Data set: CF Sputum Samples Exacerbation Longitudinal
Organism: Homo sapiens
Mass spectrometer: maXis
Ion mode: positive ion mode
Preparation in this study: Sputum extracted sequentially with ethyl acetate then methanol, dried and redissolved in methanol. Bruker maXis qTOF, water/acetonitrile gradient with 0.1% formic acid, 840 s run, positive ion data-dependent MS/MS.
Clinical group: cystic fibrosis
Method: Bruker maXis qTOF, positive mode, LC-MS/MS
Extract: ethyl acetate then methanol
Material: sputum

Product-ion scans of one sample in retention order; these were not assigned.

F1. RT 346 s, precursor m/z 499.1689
strong (>30%): 231.0199 233.0506 277.0831 336.9236 337.0944 362.8058 365.0925 426.8523 437.2021 453.1640 471.1758
medium (5-30%): 133.0843 140.9870 154.1244 263.0792 357.0103 372.8825 410.8338

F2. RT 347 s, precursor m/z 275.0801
strong (>30%): 107.0853 135.0805 156.0433 169.0535 216.9356 232.9291
medium (5-30%): 110.9789 134.9458 142.0585 143.0065 143.0351 195.9211 205.0307 221.0303 240.9621 260.9209 261.9274 272.9576

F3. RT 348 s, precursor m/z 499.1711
strong (>30%): 119.0855 143.0042 155.0071 185.0166 217.0595 231.0214 233.0493 235.0680 269.0736 295.0880 307.0931 319.0896 337.0964 338.1041 365.0956 383.1076
medium (5-30%): 437.1967 471.1738

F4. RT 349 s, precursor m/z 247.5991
strong (>30%): 107.0864 110.9767 135.0813 140.9887
medium (5-30%): 98.9758 105.0729 108.0920 123.0385 124.9902 134.0342 136.0865 139.0385 142.0447 143.0381 155.0063 156.0436 169.0530 233.0494

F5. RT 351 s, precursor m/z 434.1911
strong (>30%): 166.0413 233.0775
medium (5-30%): 119.0870 135.0844 153.0305 168.0415 175.0465 236.0950 245.0417 303.1215 322.2756 368.8765
weak (<5%): 144.0270 308.1021

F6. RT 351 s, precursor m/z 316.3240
strong (>30%): 98.9774 106.0879 107.0937 124.0368 142.0466 170.9725 196.8889 211.1022 222.8983 229.0522 232.9343 233.0636 242.8968 269.9246 278.9039 293.8948 296.9117 316.3223

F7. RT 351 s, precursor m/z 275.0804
strong (>30%): 107.0856 135.0827 147.0389 156.0463 169.0512 185.0163 194.9417
medium (5-30%): 107.1094 119.0831 141.0301 143.0351 145.0343 152.9542 190.9856 195.9183 216.9338 220.9209 273.2163

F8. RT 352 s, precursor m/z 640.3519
strong (>30%): 134.0618 166.0393 188.0965 300.1204 337.2769 556.3058 557.3124
medium (5-30%): 118.0877 123.1165 170.0806 207.1077 231.1140 233.0789 338.2872 351.9855 384.3682 431.3252 539.2952

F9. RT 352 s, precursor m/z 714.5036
strong (>30%): 282.2829 355.6992 437.1979 553.4988
medium (5-30%): 184.0794 191.1810 227.0836 285.1917 301.2990 462.8346 475.1436 500.8027 540.1980 576.7319 580.8831 582.7169 602.9958 653.1568

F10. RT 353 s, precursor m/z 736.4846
strong (>30%): 437.2000 438.1999
medium (5-30%): 184.0717 199.1742 293.1072 320.1902 320.8956 341.1855 358.1883 364.2022 478.0503 491.7142 497.1839 498.3206 542.9769 554.8200 568.3555 603.7829

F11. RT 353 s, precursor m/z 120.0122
strong (>30%): 103.0558 106.0676
medium (5-30%): 107.0744

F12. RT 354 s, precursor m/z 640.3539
strong (>30%): 188.0923 276.0571 337.2784 435.4352 461.2120 477.1891 528.7416 556.3087 559.5129
medium (5-30%): 173.1361 189.0953 220.0366 262.1342 322.9882 361.2874 437.2009 466.7821 562.7783

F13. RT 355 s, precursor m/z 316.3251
strong (>30%): 106.0876 117.9277 134.9458 210.9663 242.9309 244.9296 248.8635 298.3158 316.3235
medium (5-30%): 135.0859 136.9322 142.9399 152.9579 167.0677 169.0543 191.0379 194.9528 261.9055

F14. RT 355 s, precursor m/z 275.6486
strong (>30%): 98.9754 116.0035 134.9405 135.0808 153.1352 169.0534 178.0650 181.0894 189.9748 193.9787 198.9608 208.1142 210.9432 212.9232 214.9159 217.9286 229.1080 242.9465

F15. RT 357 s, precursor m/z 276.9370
strong (>30%): 110.9788 114.0313 118.9218 123.0370 134.9447 135.0827 136.9246 142.0443 156.0427 163.0458 169.9690 180.9489 200.9364 212.9656 224.9443 229.9356 230.9235 236.9290

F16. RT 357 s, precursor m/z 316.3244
strong (>30%): 175.1215 214.9188 298.3107 299.3173 316.3260
medium (5-30%): 107.0858 149.0616 161.0999 172.9973 181.0572 215.9442 231.1352 250.9463 265.1435 266.8956 267.9207 271.2439 298.9178

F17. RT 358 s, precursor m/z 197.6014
strong (>30%): 122.9546 134.9443 138.9527 140.9612 156.0807 156.9610 158.9700 165.0891 174.9733 176.9812 177.0883 181.9904 186.0969
medium (5-30%): 146.9556 152.9543 161.9599 163.0864 175.9739

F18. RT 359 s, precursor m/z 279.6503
strong (>30%): 125.0014 136.9310 184.0762 192.9586 240.1048
medium (5-30%): 104.1084 112.9914 135.0834 155.0077 162.9461 181.0287 198.9664 203.8754 213.9282 216.1226 219.1113 222.0523 241.1053

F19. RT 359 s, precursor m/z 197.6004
strong (>30%): 140.9594 156.9623 158.9724 176.9838
medium (5-30%): 83.9261 134.9465 138.0680 138.9535 140.0423 143.0613 156.0800 157.0836 165.0883 170.9643 174.9754 177.0895 177.9323 186.0833

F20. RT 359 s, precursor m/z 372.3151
strong (>30%): 125.1342 144.1046 149.0548 169.0517 178.0571 219.0642 238.0730 246.8958 249.1399 270.9261 291.8683 294.1917 299.9131 310.9172 337.2101 344.4134 354.8873 364.8596

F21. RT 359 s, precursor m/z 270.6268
strong (>30%): 107.0877 111.9749 129.0568 131.0191 135.0828 136.0880 139.9717 149.9893 169.0517 172.9109 182.8882 194.9112 202.9472 212.9743 230.9372 249.9101 253.9693 261.0238

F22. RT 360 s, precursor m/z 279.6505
strong (>30%): 125.0010 181.0270 184.0750
medium (5-30%): 104.1080 112.9927 118.9178 131.0032 139.0338 139.1183 156.0427 162.9481 178.9478 192.9599 227.0956 240.0353 240.1010 241.1045 258.0467

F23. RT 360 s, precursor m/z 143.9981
strong (>30%): 104.0177 106.9652 116.9377 121.9687 122.0214 124.0125 131.9662 133.9904 134.9458
medium (5-30%): 117.1337 135.1216

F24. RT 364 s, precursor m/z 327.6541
strong (>30%): 184.0791 192.9592 214.9947 220.9268 226.9105 239.9930 240.0988 241.1027 258.0101 262.9347 273.8955 286.3188 288.9075 296.0482 300.9168 309.2000 316.9851 325.0588

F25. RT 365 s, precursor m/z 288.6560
strong (>30%): 133.1095 135.0869 149.0159 156.0477 177.0317 179.0504 190.9471 200.9232 224.8906 228.9257 233.0893 238.0791 239.9499 240.0979 241.9672 245.0978 256.0051 257.0136

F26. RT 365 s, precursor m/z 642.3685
strong (>30%): 339.2923
medium (5-30%): 152.0707 220.0392 247.9131 250.0469 265.2567 268.0596 277.0600 286.0764 304.0806 337.7278 340.2940 418.1960 430.3255 435.6885 520.2686 595.2773 639.3048

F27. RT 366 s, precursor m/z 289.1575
strong (>30%): 96.0882 104.1081 110.9768 118.9224 127.0023 132.0051 136.9337 154.9450 162.9485 184.0712 186.8987 190.9169 192.9158 192.9618 210.9432 216.9748 230.9325 270.9130

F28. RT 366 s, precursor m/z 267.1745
strong (>30%): 98.9848
medium (5-30%): 95.0823 105.0690 107.0847 110.9831 118.9218 128.9634 132.9879 135.0777 136.9272 170.9668 173.9068 195.9824 202.9330 203.0294 204.9281 236.9504 239.9345

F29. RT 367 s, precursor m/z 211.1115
strong (>30%): 97.9622 106.9652 116.9270 124.9740 125.9437 133.9006 133.9810 136.9339 140.9585 142.9839 143.9482 145.9585 148.9625 151.9137 152.9488 163.9658 165.0238 174.9826

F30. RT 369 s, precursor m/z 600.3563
strong (>30%): 152.0737 188.0923 189.0954 206.1034 516.3160 517.3173
medium (5-30%): 93.0574 110.0583 122.0608 123.0613 140.0699 220.0382 276.0663 277.0784 448.2990 518.3209 546.3234 546.3561

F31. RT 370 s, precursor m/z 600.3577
strong (>30%): 140.0714 152.0732 188.0921 220.0382 276.0709 516.3152
medium (5-30%): 104.1091 122.0617 184.0744 189.0968 206.1031 339.2876 475.7902 502.3003 517.3242 518.3372 526.8168 546.3257

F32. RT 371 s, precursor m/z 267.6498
strong (>30%): 124.9987 154.9419 184.0768
medium (5-30%): 112.9931 121.0210 136.9312 139.0311 155.9905 166.0645 172.9547 181.0231 196.9514 201.9108 219.9606 222.9459 228.9817 229.9084 240.0976

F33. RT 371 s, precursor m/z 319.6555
strong (>30%): 104.1050 161.8966 183.1197 184.0771 194.9362 210.9655 221.9367 230.9284 240.1028 252.9787 259.9221 270.9941 278.9149 295.1985 299.8947 313.2078 314.2035 314.9310

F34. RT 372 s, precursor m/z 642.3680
strong (>30%): 188.0920 339.2935 540.3135 558.3172
medium (5-30%): 152.0714 220.0398 268.0576 277.0566 294.0787 319.9907 340.2960 341.2986 404.4529 463.2206 552.8248 559.3397 559.9037 588.3271

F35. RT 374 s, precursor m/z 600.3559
strong (>30%): 111.1194 122.0566 152.0707 188.0933 189.0981 220.0397 250.0549 339.2937 423.2375 475.1046 477.3195 516.3143 517.3187 526.8305
medium (5-30%): 141.0734 155.0104 281.9477 444.8084

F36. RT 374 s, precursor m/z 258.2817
strong (>30%): 118.9221 136.9328 154.9441 236.9493
medium (5-30%): 151.9382 170.9668 172.9567 182.9135 194.9131 198.9224 199.9220 200.9275 218.9369 229.9476 230.9346 234.9432 237.9256 252.9513

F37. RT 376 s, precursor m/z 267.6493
strong (>30%): 104.1066 112.9908 184.0749
medium (5-30%): 124.9978 131.0037 139.0330 150.0454 158.0429 159.0428 162.9442 180.9643 185.0788 210.9722 226.0202 228.9709 239.9930 248.9483 258.0476

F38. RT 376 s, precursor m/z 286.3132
strong (>30%): 104.1072 112.9927 136.9334 162.9494 184.0745
medium (5-30%): 112.0149 118.9232 125.0002 131.0032 154.9438 172.9565 180.9590 192.9536 209.0829 210.9683 216.9270 216.9799 239.9468

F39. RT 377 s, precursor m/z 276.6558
strong (>30%): 86.0969 99.9857 112.9916 121.0057 134.9416 139.0361 148.0385 166.9674 170.9600 180.9492 181.0208 186.0725 194.9917 210.9692 230.9265 231.9317 236.9566 242.9247

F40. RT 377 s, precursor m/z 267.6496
strong (>30%): 104.1066 112.9910 162.9481 184.0716
medium (5-30%): 98.9830 125.0007 131.0047 146.0354 159.0177 166.0172 170.9694 180.9547 191.9467 210.9677 211.1109 234.8901 246.9865 260.9498

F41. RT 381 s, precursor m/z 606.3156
strong (>30%): 104.1064 184.0738 231.0354 445.1967 457.2088 475.2135 501.2368 504.2746 560.3088 606.3137
medium (5-30%): 272.1231 309.2980 371.1245 412.9624 460.0217 478.2287 509.7633 560.1968

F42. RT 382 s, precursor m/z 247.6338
strong (>30%): 108.0900 118.9209 137.0556 143.0375 155.9234 166.9586 167.0368 173.9278 184.9461 188.9175 198.9580 200.9477 210.9634 224.9473 227.9421 230.9961 231.0989 237.1373

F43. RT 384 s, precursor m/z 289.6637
strong (>30%): 112.9895 125.0964 158.0404 160.9964 167.0425 167.0651 184.0780 188.9175 204.1113 206.9044 214.9480 231.9468 237.9961 240.1019 251.1274 253.1390 253.9630 258.9091

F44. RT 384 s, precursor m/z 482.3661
strong (>30%): 104.1079 184.0757
medium (5-30%): 98.9828 109.1000 121.1020 125.0029 135.1147 155.0152 185.0755 240.9220 310.2999 313.2776 339.2926 405.7548 422.5008 427.8767 464.3473 482.3653

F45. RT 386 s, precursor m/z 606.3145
strong (>30%): 104.1094 504.2770 606.3134
medium (5-30%): 162.9492 184.0738 236.9816 296.0671 402.8655 438.8430 445.2072 457.2120 475.2159 477.2444 501.2376 508.7431 522.3488 560.3062 561.3028

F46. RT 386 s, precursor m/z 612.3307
strong (>30%): 95.0862 104.1093 369.8412 470.3362 485.2722 487.2723 511.7964 517.2587 544.3461
medium (5-30%): 146.9822 160.0634 203.0067 452.0952 463.2329 477.5326 486.2688 486.2807 489.7964

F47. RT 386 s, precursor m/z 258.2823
strong (>30%): 112.9914 118.9200 136.9321 142.9851 143.0422 174.9654 178.9452 200.9284 208.9448 216.9337 218.9409 228.9257 231.9408 234.9427 236.9467 239.9406 250.9431 252.9526

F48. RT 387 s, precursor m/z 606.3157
strong (>30%): 104.1082 332.0898 492.8093 560.3246
medium (5-30%): 210.9547 268.0413 345.2079 354.8739 445.2030 475.2694 477.2500 496.0575 503.1660 504.2849 523.2189 544.1183 560.3120 606.3149

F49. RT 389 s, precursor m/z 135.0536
strong (>30%): 106.0688 120.0823 121.0910
medium (5-30%): 107.0730 115.0558 124.9740

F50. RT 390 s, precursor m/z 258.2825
strong (>30%): 198.9198 200.9281 218.9438 236.9505
medium (5-30%): 97.9545 131.0009 158.9283 162.9442 173.0366 180.9582 194.9112 199.9256 217.9228 230.9352 242.1964 252.9594 253.9483 254.9684

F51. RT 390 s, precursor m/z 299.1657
strong (>30%): 119.9593 130.0255 136.9337 140.9198 145.1014 158.9324 176.9435 194.8862 194.9084 214.9364 215.9034 218.9199 224.9294 230.9308 245.9304 248.9420 272.9182 286.0663

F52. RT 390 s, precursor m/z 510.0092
strong (>30%): 184.0742 339.2973 371.1667 398.8490 422.8773 447.2193 498.4984 508.2716
medium (5-30%): 117.9990 196.9559 219.1732 278.2239 412.8856 431.8090 439.9528 470.2240 472.2415 496.8335

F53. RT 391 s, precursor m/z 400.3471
strong (>30%): 140.0730 144.1023 261.1492 283.2726 400.3470
medium (5-30%): 103.0794 122.0632 161.1328 189.0269 256.0032 257.2466 264.0518 278.8982 290.9034 294.8782 312.3471 322.3483 360.3839

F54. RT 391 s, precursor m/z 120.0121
strong (>30%): 106.0670
medium (5-30%): 106.7986 107.2680 107.3423

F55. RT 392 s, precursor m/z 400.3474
strong (>30%): 144.1035 318.9271 324.8508 341.2723
medium (5-30%): 95.0842 135.0037 135.1124 178.9691 231.9377 254.1755 292.8994 310.1807 312.8714 330.8908 355.8606 358.2411 366.9077 400.3474

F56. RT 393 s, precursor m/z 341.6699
strong (>30%): 105.0351 124.0745 192.9600 221.9849 239.9977 244.9203 246.9941 254.8740 254.9217 262.9469 274.1624 283.0080 288.8974 297.0284 301.8981 308.0219 314.0397 339.2729

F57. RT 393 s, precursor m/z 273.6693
strong (>30%): 104.1080 112.9935 118.9201 176.9435 180.9575 184.0783 207.8990 210.9708
medium (5-30%): 124.9973 145.9753 158.0479 172.9502 198.9608 228.9844 230.9326 240.9065 249.9888 254.2549

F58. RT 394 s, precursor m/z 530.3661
strong (>30%): 104.1065 471.2924 472.2877 473.2762
medium (5-30%): 146.9829 176.9938 280.1826 320.1937 328.2277 330.9302 339.2905 357.8645 469.2628 474.2614 486.2966 487.6845 509.2288 524.8681

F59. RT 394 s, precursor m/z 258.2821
strong (>30%): 132.0829 173.9357 181.9957 188.9257 189.9502 194.9105 198.9220 216.9303 236.9497
medium (5-30%): 124.9740 134.0365 154.9457 158.9350 200.9322 218.9378 237.9471 252.9548 254.9638

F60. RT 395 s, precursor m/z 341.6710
strong (>30%): 104.1050 167.0394 192.0047 207.1134 209.1405 219.1084 239.9930 240.9498 241.9208 252.8763 272.9083 274.1716 280.9427 298.9178 300.9169 302.1645 314.0312 314.0730

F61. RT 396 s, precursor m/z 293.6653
strong (>30%): 134.1079 158.0379 163.1169 167.0445 184.0770 192.9660 214.9170 217.0452 217.9286 232.9343 238.0392 242.9061 251.9183 253.1707 257.1158 260.0536 260.9214 281.9443

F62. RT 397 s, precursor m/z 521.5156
strong (>30%): 185.0775 218.1050 226.9486 339.2913 356.1009 362.8476 372.9133 396.4797 404.8813 442.9886 451.4991 453.5436 477.5587 480.4989 482.9844 498.2585 499.0006 507.5164

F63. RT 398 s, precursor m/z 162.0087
strong (>30%): 97.9899 106.0594 118.9413 120.0836 121.0933 132.0691 133.9812 134.0964 134.9828 135.1067 136.9461 145.0774 146.0827 147.1058 149.1277 152.9530 156.9589 158.9726

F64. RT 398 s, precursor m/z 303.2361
strong (>30%): 91.0506 118.9203 119.0862 135.0869 136.9313 154.9414 159.0804 180.9314 190.9637 220.1348 260.9627 272.9576 282.9076 290.8932 293.1072
medium (5-30%): 145.1052 230.9356 281.9477

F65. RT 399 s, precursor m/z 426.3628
strong (>30%): 95.0745 121.0998 133.0889 144.1036 146.1052 148.1281 234.0216 264.2782 272.8787 278.8617 282.8574 350.8774 355.2189 370.3658 375.8823 387.8604 406.8700 426.3683

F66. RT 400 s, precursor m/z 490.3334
strong (>30%): 98.9854 155.0176 318.3163 319.3300 355.8156 394.8764 437.1853 465.7421
medium (5-30%): 222.9073 242.9123 248.2423 312.9137 314.8777 316.9116 336.3244 365.1486 386.8969 424.8292

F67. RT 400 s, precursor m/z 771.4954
strong (>30%): 771.4964
medium (5-30%): 176.9779 177.1169 184.0771 337.2780 361.6582 387.2257 428.3503 447.7977 470.2412 528.8515 589.1530 600.8768 610.2267 628.7163 631.6890 669.1996 769.3947

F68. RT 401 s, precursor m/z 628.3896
strong (>30%): 152.0715 188.0939 544.3453 545.3469
medium (5-30%): 110.0589 122.0596 134.0607 140.0740 170.0843 189.0935 206.1052 220.0404 276.0672 306.0794 389.1393 526.3318 575.3598 592.3755

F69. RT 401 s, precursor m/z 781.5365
strong (>30%): 781.5402
medium (5-30%): 120.0836 184.0741 266.1710 419.1856 435.7052 447.2041 466.2663 573.1053 628.9758 636.2289 663.7073 678.9654 696.7063 716.2943 721.4810 726.5308 738.2505

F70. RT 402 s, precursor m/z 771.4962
strong (>30%): 184.0742 186.0806 369.2024 372.4331 408.1838 503.2821 579.7709 771.4995
medium (5-30%): 151.1517 220.1111 243.1388 250.9085 564.8074 592.2681 650.7380 663.7278 689.2564 751.5800

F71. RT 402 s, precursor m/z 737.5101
strong (>30%): 737.5084
medium (5-30%): 133.0843 184.0744 209.8058 331.1837 341.9101 418.3548 457.3364 496.8113 518.8351 527.2509 562.9265 569.2764 579.2678 604.7565 620.8565 672.3335 735.3657

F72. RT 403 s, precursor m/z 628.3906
strong (>30%): 106.0676 122.0628 152.0725 188.0932 276.0634 544.3439 545.3431
medium (5-30%): 140.0709 189.1024 206.1012 225.9723 288.9312 440.1824 458.8699 470.3362 502.5100 546.3704 574.3624

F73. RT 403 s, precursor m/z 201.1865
strong (>30%): 101.9516 120.9529 122.9494 140.9606 150.9575 158.9734 176.9810
medium (5-30%): 96.9382 103.9528 123.9471 134.9412 138.9681 141.9565 156.0701 159.9778 171.1073 174.9846 175.9917

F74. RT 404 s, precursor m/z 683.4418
strong (>30%): 683.4406
medium (5-30%): 315.1815 459.3390 535.7942
weak (<5%): 134.9990 325.8846 404.8533 432.8683 498.7561 549.3115 553.8001 574.7883 590.7337 604.2574 606.3629 613.3665 622.0571 677.0480
